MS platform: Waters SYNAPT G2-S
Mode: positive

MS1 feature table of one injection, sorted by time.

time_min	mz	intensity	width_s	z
2.66	477.135	1.3e3	33	-
2.66	157.085	1.3e3	20	-
2.66	192.066	1.2e3	29	-
2.66	281.136	1.2e3	20	-
2.66	291.121	1.1e3	54	-
2.66	237.110	1.0e3	40	-
2.66	121.101	9.6e2	37	-
2.66	317.101	6.5e2	32	-
2.66	339.139	5.8e2	37	-
2.74	433.108	1.4e3	49	-
2.74	195.101	1.3e3	65	-
2.74	445.168	1.2e3	37	-
2.74	403.098	1.0e3	37	-
2.74	257.080	1.0e3	37	-
2.74	439.157	8.2e2	20	-
2.74	447.124	7.7e2	52	-
2.74	406.111	5.8e2	28	-
2.74	313.161	5.0e2	37	-
2.80	133.101	2.0e3	28	-
2.80	193.122	1.4e3	40	-
2.80	163.112	8.3e2	65	-
2.88	388.231	2.1e3	45	-
2.88	231.100	1.5e3	48	-
2.88	346.129	1.1e3	29	-
2.88	330.134	1.0e3	37	-
2.88	203.106	9.1e2	57	-
2.88	153.067	8.7e2	68	-
2.88	453.133	6.2e2	37	-
2.94	271.097	7.7e2	50	-
2.94	285.075	4.7e2	44	-
2.99	175.148	8.8e2	28	-
2.99	235.133	8.2e2	98	-
3.07	261.071	2.0e3	28	-
3.07	135.080	1.9e3	65	-
3.07	178.086	1.3e3	25	-
3.07	405.115	1.3e3	32	-
3.07	221.116	7.6e2	57	-
3.07	288.102	7.3e2	28	-
3.07	273.050	6.8e2	20	-
3.07	453.173	5.3e2	33	-
3.07	411.125	5.0e2	21	-
3.13	467.150	1.6e3	17	-
3.13	287.199	1.6e3	37	-
3.13	252.124	1.1e3	40	-
3.13	263.127	9.4e2	44	-
3.13	189.053	9.1e2	40	-
3.13	219.138	8.1e2	74	-
3.13	471.178	7.9e2	57	-
3.13	302.139	7.0e2	53	-
3.13	355.133	6.2e2	25	-
3.21	140.068	2.0e3	258	-
3.21	172.976	1.7e3	37	-
3.21	261.111	8.8e2	42	-
3.21	171.149	7.8e2	105	-
3.21	201.091	4.6e2	109	-
3.27	217.084	1.6e3	20	-
3.27	353.120	1.1e3	28	-
3.27	243.120	6.0e2	28	-
3.27	209.928	4.3e2	20	-
3.35	260.091	2.1e3	23	-
3.35	273.166	2.0e3	15	-
3.35	243.065	1.7e3	20	-
3.35	253.141	9.5e2	93	-
3.35	371.128	8.0e2	33	-
3.35	149.023	7.4e2	20	-
3.41	229.141	1.6e3	28	-
3.41	319.115	9.3e2	25	-
3.47	137.096	1.9e3	28	-
3.47	225.123	1.6e3	32	-
3.47	232.099	1.1e3	37	-
3.47	279.158	7.1e2	28	-
3.47	207.110	6.4e2	20	-
3.47	300.122	5.3e2	32	-
3.47	317.116	4.5e2	40	-
3.47	335.145	3.2e2	60	-
3.55	277.142	1.4e3	36	-
3.55	403.097	6.8e2	20	-
3.55	303.120	3.3e2	25	-
3.55	249.074	3.2e2	28	-
3.60	448.252	1.4e3	28	-
3.60	153.070	6.3e2	36	-
3.60	369.113	6.2e2	16	-
3.60	455.189	4.9e2	56	-
3.68	215.067	1.8e3	16	-
3.68	271.151	1.1e3	36	-
3.68	181.932	5.9e2	155	-
3.74	133.101	2.2e3	16	-
3.74	461.104	1.5e3	32	-
3.74	126.971	1.4e3	243	-
3.74	365.120	9.5e2	15	-
3.74	244.095	6.6e2	45	-
3.74	221.153	4.5e2	101	-
3.74	154.966	3.7e2	25	-
3.82	347.072	1.9e3	20	-
3.82	401.141	1.3e3	20	-
3.82	485.150	1.1e3	40	-
3.82	220.095	3.2e2	41	-
3.88	305.099	2.1e3	15	-
3.88	313.162	9.9e2	28	-
3.88	191.940	8.6e2	144	-
3.88	250.900	6.3e2	48	-
3.88	237.110	5.6e2	73	-
3.88	473.101	5.5e2	32	-
3.88	110.009	5.2e2	48	-
3.88	274.143	3.3e2	28	-
3.94	443.153	1.5e3	23	-
3.94	423.123	1.1e3	20	-
3.94	318.132	4.8e2	23	-
3.94	179.063	4.5e2	36	-
4.01	421.109	1.6e3	25	-
4.01	199.180	1.5e3	20	-
4.01	237.935	5.3e2	80	-
4.01	367.099	4.9e2	28	-
4.01	151.112	4.3e2	99	-
4.01	116.975	3.4e2	129	-
4.07	136.931	1.1e3	118	-
4.07	450.174	8.1e2	36	-
4.07	421.143	7.6e2	28	-
4.07	245.080	6.7e2	68	-
4.07	245.115	6.1e2	28	-
4.07	169.086	4.4e2	36	-
4.15	469.200	1.4e3	25	-
4.15	281.136	3.3e2	48	-
4.21	333.129	1.8e3	16	-
4.21	473.197	1.7e3	40	-
4.21	257.135	1.6e3	16	-
4.21	303.133	1.6e3	20	-
4.21	471.181	1.1e3	28	-
4.21	261.111	9.1e2	68	-
4.29	423.125	1.3e3	23	-
4.29	193.131	6.2e2	40	-
4.29	161.132	4.9e2	33	-
4.35	431.132	1.4e3	36	-
4.35	215.125	1.2e3	20	-
4.35	268.097	6.6e2	48	-
4.35	419.127	5.2e2	43	-
4.35	220.111	4.4e2	99	-
4.35	290.858	3.0e2	32	-
4.40	185.116	2.0e3	25	-
4.40	149.096	1.8e3	15	-
4.40	159.117	9.2e2	48	-
4.40	317.103	3.1e2	61	-
4.40	331.117	2.1e2	25	-
4.48	311.125	1.7e3	20	-
4.48	283.094	1.6e3	12	-
4.48	193.120	1.6e3	16	-
4.48	275.125	1.1e3	48	-
4.48	229.082	5.6e2	28	-
4.48	138.055	4.9e2	45	-
4.48	229.154	4.6e2	36	-
4.48	165.126	4.1e2	36	-
4.48	175.149	3.8e2	48	-
4.48	325.056	3.3e2	64	-
4.54	301.162	2.2e3	32	-
4.54	177.127	2.0e3	28	-
4.54	294.169	7.8e2	28	-
4.54	269.103	6.6e2	28	-
4.54	189.127	4.0e2	53	-
4.54	187.073	3.8e2	51	-
4.54	174.127	2.9e2	84	-
4.62	387.161	1.4e3	28	-
4.62	191.070	1.4e3	28	-
4.62	215.107	5.1e2	44	-
4.62	207.098	4.0e2	33	-
4.62	103.956	2.9e2	89	-
4.68	317.210	1.8e3	20	-
4.68	253.195	1.8e3	25	1
4.68	125.986	1.3e3	193	-
4.68	297.166	5.7e2	56	-
4.68	156.042	5.2e2	137	-
4.68	313.162	2.8e2	49	-
4.68	166.958	2.5e2	51	-
4.68	307.153	2.1e2	51	-
4.76	229.122	2.1e3	20	-
4.76	293.137	2.1e3	23	-
4.76	183.117	1.4e3	31	-
4.76	291.120	1.4e3	23	-
4.76	141.070	1.1e3	15	-
4.76	273.110	9.1e2	71	-
4.76	155.086	8.9e2	15	-
4.76	147.080	8.4e2	24	-
4.76	165.070	5.2e2	43	-
4.76	245.096	3.5e2	41	-
4.76	201.127	3.2e2	48	-
4.76	285.882	2.5e2	20	-
4.76	227.883	2.4e2	33	-
4.76	183.100	2.4e2	41	-
4.76	429.240	1.9e2	16	-
4.81	141.959	1.5e3	206	-
4.81	130.966	1.0e3	177	-
4.81	144.992	9.9e2	182	-
4.81	117.935	9.5e2	226	-
4.81	179.917	5.2e2	101	-
4.81	201.886	2.7e2	69	-
4.87	250.899	7.0e2	112	-
4.87	307.861	5.1e2	20	-
4.95	268.910	1.9e3	84	-
4.95	411.162	1.6e3	23	-
4.95	486.231	1.1e3	28	-
4.95	124.956	3.7e2	117	-
4.95	213.922	3.6e2	76	-
4.95	192.921	2.4e2	41	-
5.01	457.203	1.4e3	36	-
5.01	151.922	1.4e3	84	-
5.01	264.126	1.1e3	13	-
5.01	112.956	1.1e3	201	-
5.01	209.928	7.4e2	116	-
5.01	131.950	6.8e2	177	-
5.01	371.202	4.9e2	56	-
5.01	123.044	4.2e2	31	-
5.01	279.864	3.4e2	51	-
5.01	246.895	2.1e2	23	-
5.01	235.169	1.9e2	21	-
5.09	283.085	1.9e3	21	-
5.09	305.184	1.4e3	36	-
5.09	173.096	5.8e2	33	-
5.09	110.009	4.0e2	52	-
5.09	309.080	3.8e2	112	-
5.09	163.113	3.8e2	20	-
5.09	282.222	3.8e2	28	-
5.09	102.013	3.0e2	100	-
5.09	177.091	2.4e2	16	-
5.09	131.963	2.1e2	36	-
5.09	143.959	2.0e2	28	-
5.14	158.961	1.1e3	145	-
5.14	445.108	9.4e2	16	-
5.14	214.915	4.9e2	59	-
5.14	269.910	4.9e2	59	-
5.14	196.912	4.7e2	132	-
5.22	159.957	1.1e3	160	-
5.22	142.966	8.5e2	262	-
5.22	370.222	7.9e2	28	-
5.22	345.178	6.3e2	20	-
5.22	295.148	4.6e2	28	-
5.22	193.916	3.6e2	112	-
5.22	303.118	3.3e2	49	-
5.22	332.094	2.9e2	79	-
5.22	108.081	2.6e2	28	-
5.22	263.127	2.6e2	28	-
5.22	149.906	2.4e2	44	-
5.22	275.888	2.1e2	31	-
5.28	208.943	1.1e3	96	-
5.28	223.907	9.7e2	72	-
5.28	114.971	8.3e2	185	-
5.28	177.054	5.4e2	48	-
5.28	181.071	4.8e2	35	-
5.28	303.074	3.8e2	59	-
5.28	263.089	3.6e2	20	-
5.28	357.841	3.1e2	48	-
5.28	186.955	2.3e2	28	-
5.34	190.933	2.0e3	185	-
5.34	233.078	1.8e3	12	-
5.34	167.917	9.6e2	107	-
5.34	192.948	6.5e2	68	-
5.34	261.110	6.1e2	28	-
5.34	286.919	3.8e2	64	-
5.34	232.996	2.8e2	33	-
5.41	218.928	1.4e3	88	-
5.41	236.938	1.2e3	92	-
5.41	149.023	1.2e3	12	-
5.41	621.270	9.1e2	21	-
5.41	185.097	5.2e2	33	-
5.41	309.937	4.3e2	144	-
5.41	116.951	2.9e2	69	-
5.41	177.956	2.4e2	16	-
5.41	191.933	2.3e2	48	-
5.47	223.094	2.1e3	28	-
5.47	239.059	8.5e2	28	-
5.47	101.940	4.9e2	68	-
5.55	203.106	2.1e3	16	-
5.55	219.062	1.9e3	21	-
5.55	407.128	1.6e3	31	1
5.55	245.893	8.3e2	157	-
5.55	217.085	7.4e2	31	-
5.55	209.939	7.0e2	137	-
5.55	124.087	5.4e2	40	-
5.55	184.885	4.4e2	144	-
5.55	290.856	3.0e2	31	-
5.61	331.208	5.8e2	21	-
5.61	145.930	4.3e2	116	-
5.61	247.892	2.5e2	21	-
5.69	245.078	2.0e3	33	-
5.69	159.076	1.7e3	20	-
5.69	410.148	6.7e2	25	-
5.69	401.177	6.4e2	45	-
5.69	237.933	5.9e2	20	-
5.75	345.187	1.3e3	28	-
5.75	499.213	8.8e2	23	-
5.80	425.140	2.0e3	28	-
5.80	282.220	5.3e2	32	-
5.88	203.107	2.0e3	20	-
5.88	221.116	1.7e3	17	-
5.88	486.231	1.7e3	37	-
5.88	203.143	1.5e3	78	-
5.88	125.096	1.3e3	25	-
5.88	244.093	1.3e3	28	-
5.88	179.069	1.1e3	37	-
5.88	360.182	1.1e3	20	-
5.88	305.184	9.4e2	36	-
5.94	501.228	2.1e3	33	-
5.94	211.147	2.0e3	61	-
5.94	467.187	1.6e3	69	-
5.94	232.995	1.2e3	32	-
5.94	236.168	8.8e2	45	-
5.94	149.060	7.4e2	65	-
6.02	411.198	2.0e3	21	-
6.02	217.122	1.9e3	29	-
6.02	137.060	1.4e3	37	-
6.02	423.162	9.6e2	32	-
6.02	223.096	7.6e2	25	-
6.08	287.124	2.1e3	25	-
6.08	201.127	1.8e3	57	-
6.08	245.116	1.7e3	20	-
6.08	335.220	1.6e3	41	-
6.08	313.179	1.5e3	42	-
6.08	203.069	1.3e3	37	-
6.08	352.210	1.3e3	37	-
6.08	137.096	1.2e3	65	-
6.08	479.149	1.0e3	25	-
6.08	214.986	9.6e2	37	-
6.08	369.152	8.9e2	25	-
6.08	461.139	7.3e2	45	-
6.08	317.119	6.0e2	40	-
6.08	154.966	4.4e2	28	-
6.16	121.065	1.7e3	24	-
6.16	311.146	1.4e3	24	-
6.16	523.252	1.1e3	29	-
6.16	241.195	1.0e3	66	-
6.16	427.133	1.0e3	33	-
6.16	193.086	7.1e2	25	-
6.22	297.167	2.0e3	24	-
6.22	263.126	1.5e3	29	-
6.22	471.217	1.2e3	37	-
6.22	187.112	1.1e3	32	-
6.22	235.094	9.8e2	24	-
6.22	445.161	5.1e2	32	-
6.28	187.147	2.2e3	44	-
6.28	115.054	1.8e3	37	-
6.28	259.131	1.7e3	20	-
6.28	139.112	1.5e3	29	-
6.28	233.153	1.1e3	86	-
6.28	233.079	9.0e2	46	-
6.28	243.137	8.6e2	49	-
6.36	172.976	2.1e3	82	-
6.36	493.165	2.0e3	32	-
6.36	290.176	1.6e3	20	-
6.36	165.070	1.4e3	57	-
6.36	527.243	7.3e2	29	-
6.36	327.121	6.1e2	50	-
6.42	155.086	2.2e3	24	-
6.42	171.117	2.1e3	29	-
6.42	129.068	1.6e3	61	-
6.42	185.132	1.6e3	86	-
6.42	169.101	9.6e2	41	-
6.50	283.150	1.5e3	20	-
6.50	305.173	1.5e3	37	-
6.50	217.032	1.3e3	58	-
6.50	163.112	1.1e3	41	-
6.50	363.177	1.0e3	34	-
6.50	161.060	9.8e2	62	-
6.50	351.177	8.3e2	69	-
6.50	307.152	7.0e2	57	-
6.56	481.202	2.1e3	17	-
6.56	135.080	1.9e3	37	-
6.56	221.153	1.8e3	69	-
6.56	152.061	1.8e3	57	-
6.56	205.122	1.8e3	29	-
6.56	511.284	1.7e3	41	-
6.56	153.070	1.6e3	29	-
6.56	229.157	1.3e3	46	-
6.56	247.168	1.2e3	58	-
6.56	189.127	1.2e3	62	-
6.56	249.147	1.1e3	29	-
6.56	377.193	1.1e3	34	-
6.56	337.162	1.1e3	37	-
6.56	414.268	9.5e2	82	-
6.56	215.143	8.8e2	61	-
6.56	173.096	8.0e2	64	-
6.64	109.101	1.9e3	46	-
6.64	371.257	1.5e3	36	-
6.64	443.187	1.5e3	34	-
6.64	309.168	1.2e3	69	-
6.64	277.177	9.7e2	34	-
6.64	333.205	7.9e2	25	-
6.64	195.117	7.1e2	54	-
6.70	595.345	1.8e3	16	-
6.70	263.162	1.6e3	49	-
6.70	319.152	1.2e3	16	-
6.70	177.127	1.1e3	81	-
6.70	175.112	1.0e3	74	-
6.70	251.163	9.0e2	46	-
6.70	303.156	9.0e2	41	-
6.70	365.192	7.5e2	57	-
6.76	149.132	2.1e3	29	-
6.76	215.106	1.9e3	49	-
6.76	193.122	1.7e3	41	-
6.76	307.188	1.4e3	29	-
6.76	511.247	9.7e2	32	-
6.76	291.157	8.6e2	49	-
6.76	521.270	8.2e2	41	-
